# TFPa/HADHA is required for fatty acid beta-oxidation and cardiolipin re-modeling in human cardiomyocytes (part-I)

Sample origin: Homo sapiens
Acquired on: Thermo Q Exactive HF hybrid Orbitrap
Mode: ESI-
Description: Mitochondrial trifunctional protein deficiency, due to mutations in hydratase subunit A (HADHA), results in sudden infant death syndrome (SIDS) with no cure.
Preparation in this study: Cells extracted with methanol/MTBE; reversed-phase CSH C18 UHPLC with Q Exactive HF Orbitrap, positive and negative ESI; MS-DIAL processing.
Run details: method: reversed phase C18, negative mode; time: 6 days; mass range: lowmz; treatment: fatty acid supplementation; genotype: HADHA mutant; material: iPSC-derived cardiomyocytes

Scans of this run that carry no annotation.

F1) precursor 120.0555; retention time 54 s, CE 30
strong (>30%): 120.056
weak (<5%): 111.687

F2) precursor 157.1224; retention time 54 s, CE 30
strong (>30%): 157.122 113.925
medium (5-30%): 98.938 130.040
weak (<5%): 116.024 89.013 91.029 74.960

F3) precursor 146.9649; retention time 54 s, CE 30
strong (>30%): 147.055

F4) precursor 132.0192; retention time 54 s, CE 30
strong (>30%): 77.013 91.029
medium (5-30%): 78.075 122.131

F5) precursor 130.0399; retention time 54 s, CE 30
strong (>30%): 130.040
medium (5-30%): 89.013 101.562 94.431 75.418 79.515

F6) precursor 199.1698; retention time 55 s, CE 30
strong (>30%): 199.170
weak (<5%): 92.926

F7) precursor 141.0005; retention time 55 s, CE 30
strong (>30%): 132.500 86.376 107.398

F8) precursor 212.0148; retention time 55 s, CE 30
strong (>30%): 148.112 146.097 92.049
medium (5-30%): 141.000 136.042 156.011

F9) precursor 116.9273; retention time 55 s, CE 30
strong (>30%): 116.927
medium (5-30%): 99.925
weak (<5%): 90.008

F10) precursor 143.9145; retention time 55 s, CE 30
strong (>30%): 99.925
medium (5-30%): 143.915

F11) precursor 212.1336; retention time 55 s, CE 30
strong (>30%): 148.112 146.097
medium (5-30%): 141.000 92.049 156.011 136.043 134.027

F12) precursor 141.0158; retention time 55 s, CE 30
strong (>30%): 141.019
medium (5-30%): 89.755

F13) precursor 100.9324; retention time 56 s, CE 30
strong (>30%): 100.932 99.925
medium (5-30%): 100.925

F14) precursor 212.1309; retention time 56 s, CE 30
strong (>30%): 148.112 146.097 141.000
medium (5-30%): 92.049 156.012 136.043 134.027

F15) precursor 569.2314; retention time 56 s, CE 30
strong (>30%): 479.199 509.208
medium (5-30%): 569.227 149.000 220.761 292.346 510.489
weak (<5%): 226.162

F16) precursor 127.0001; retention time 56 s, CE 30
strong (>30%): 73.747 73.889

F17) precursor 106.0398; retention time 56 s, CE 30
strong (>30%): 106.040
weak (<5%): 90.008 79.498

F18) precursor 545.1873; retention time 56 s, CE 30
strong (>30%): 219.215 545.180 505.708 468.361 461.865 94.955

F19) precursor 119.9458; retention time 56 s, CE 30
strong (>30%): 79.029 104.834

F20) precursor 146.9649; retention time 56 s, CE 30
strong (>30%): 115.225 71.586

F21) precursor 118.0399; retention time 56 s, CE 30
strong (>30%): 118.040 91.029 100.925
medium (5-30%): 94.872 84.043

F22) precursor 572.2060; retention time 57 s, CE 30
strong (>30%): 219.203 219.223 147.068 77.945 255.113 341.015 304.756 135.154

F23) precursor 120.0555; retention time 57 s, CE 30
strong (>30%): 120.055
medium (5-30%): 120.019

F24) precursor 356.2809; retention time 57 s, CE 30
strong (>30%): 218.472
medium (5-30%): 161.944 292.795 119.422 100.444 119.324 205.718 119.165 305.723 159.442

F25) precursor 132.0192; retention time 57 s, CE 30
strong (>30%): 77.013 91.029
medium (5-30%): 132.019

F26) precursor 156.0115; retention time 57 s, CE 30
strong (>30%): 156.012 92.049
weak (<5%): 129.045 78.972

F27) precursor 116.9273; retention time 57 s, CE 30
strong (>30%): 116.927
medium (5-30%): 99.925
weak (<5%): 90.008

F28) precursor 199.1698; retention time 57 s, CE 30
strong (>30%): 199.170
weak (<5%): 92.927 116.928 78.958

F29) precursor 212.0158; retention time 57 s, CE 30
strong (>30%): 148.112 146.096
medium (5-30%): 92.049 141.001 136.043 156.011

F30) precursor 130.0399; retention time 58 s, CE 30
strong (>30%): 130.040 89.013

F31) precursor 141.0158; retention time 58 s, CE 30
strong (>30%): 141.020
medium (5-30%): 114.009 75.977

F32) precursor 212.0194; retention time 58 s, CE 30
strong (>30%): 148.112 146.096
medium (5-30%): 141.000 92.049 136.043 156.012

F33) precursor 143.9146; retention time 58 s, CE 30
strong (>30%): 99.925
medium (5-30%): 143.915

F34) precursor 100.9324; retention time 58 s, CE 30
strong (>30%): 100.932
weak (<5%): 75.296

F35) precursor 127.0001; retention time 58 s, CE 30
strong (>30%): 126.904

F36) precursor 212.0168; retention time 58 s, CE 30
strong (>30%): 148.112 146.097
medium (5-30%): 141.000 92.049 156.011 136.043 134.027

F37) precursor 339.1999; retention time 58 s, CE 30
strong (>30%): 339.200
weak (<5%): 174.992 183.012 220.747 188.938

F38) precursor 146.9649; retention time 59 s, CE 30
strong (>30%): 144.493 73.115 95.193

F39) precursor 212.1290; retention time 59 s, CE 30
strong (>30%): 148.112 146.096
medium (5-30%): 141.000 92.049 136.043 156.012

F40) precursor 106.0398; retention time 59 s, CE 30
strong (>30%): 106.040
weak (<5%): 73.181

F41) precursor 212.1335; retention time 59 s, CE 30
strong (>30%): 148.112 146.097
medium (5-30%): 92.049 141.000 136.043 156.012

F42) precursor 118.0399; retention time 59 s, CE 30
strong (>30%): 118.040 91.029 100.925
medium (5-30%): 77.013

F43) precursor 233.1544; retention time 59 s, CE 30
strong (>30%): 233.155
weak (<5%): 127.000 219.200 150.947 188.985

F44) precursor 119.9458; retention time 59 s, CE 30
strong (>30%): 75.742

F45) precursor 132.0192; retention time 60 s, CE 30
strong (>30%): 91.029 77.013
medium (5-30%): 132.019

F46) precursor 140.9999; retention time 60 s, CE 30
strong (>30%): 73.420

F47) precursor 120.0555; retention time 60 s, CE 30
strong (>30%): 120.056
weak (<5%): 79.028 85.021 84.941 74.096

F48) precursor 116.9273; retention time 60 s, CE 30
strong (>30%): 116.927
medium (5-30%): 99.925
weak (<5%): 90.008

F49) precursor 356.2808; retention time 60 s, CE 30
strong (>30%): 219.834 306.055 202.839 115.091

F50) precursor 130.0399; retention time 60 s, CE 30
strong (>30%): 130.040 89.013
medium (5-30%): 106.769 100.331 122.168

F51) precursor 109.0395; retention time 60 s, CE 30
strong (>30%): 109.039
medium (5-30%): 82.029 100.926 93.837

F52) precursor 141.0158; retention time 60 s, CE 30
strong (>30%): 141.020
medium (5-30%): 114.009 125.063 88.870

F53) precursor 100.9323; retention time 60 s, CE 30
strong (>30%): 100.932 99.925
medium (5-30%): 100.925

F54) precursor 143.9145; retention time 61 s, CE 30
strong (>30%): 99.925
medium (5-30%): 143.915

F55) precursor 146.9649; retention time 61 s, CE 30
strong (>30%): 127.276 72.660 126.847

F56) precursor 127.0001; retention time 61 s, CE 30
strong (>30%): 95.767

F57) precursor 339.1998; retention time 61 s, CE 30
strong (>30%): 339.200
weak (<5%): 174.992 183.011 92.927 222.826 77.938

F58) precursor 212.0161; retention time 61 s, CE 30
strong (>30%): 148.112 146.096 92.049 141.000
medium (5-30%): 136.043 156.011

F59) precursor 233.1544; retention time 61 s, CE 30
strong (>30%): 233.155
weak (<5%): 127.000 188.984 73.028

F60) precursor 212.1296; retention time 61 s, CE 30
strong (>30%): 148.112 146.097
medium (5-30%): 92.049 141.000 156.011 136.043
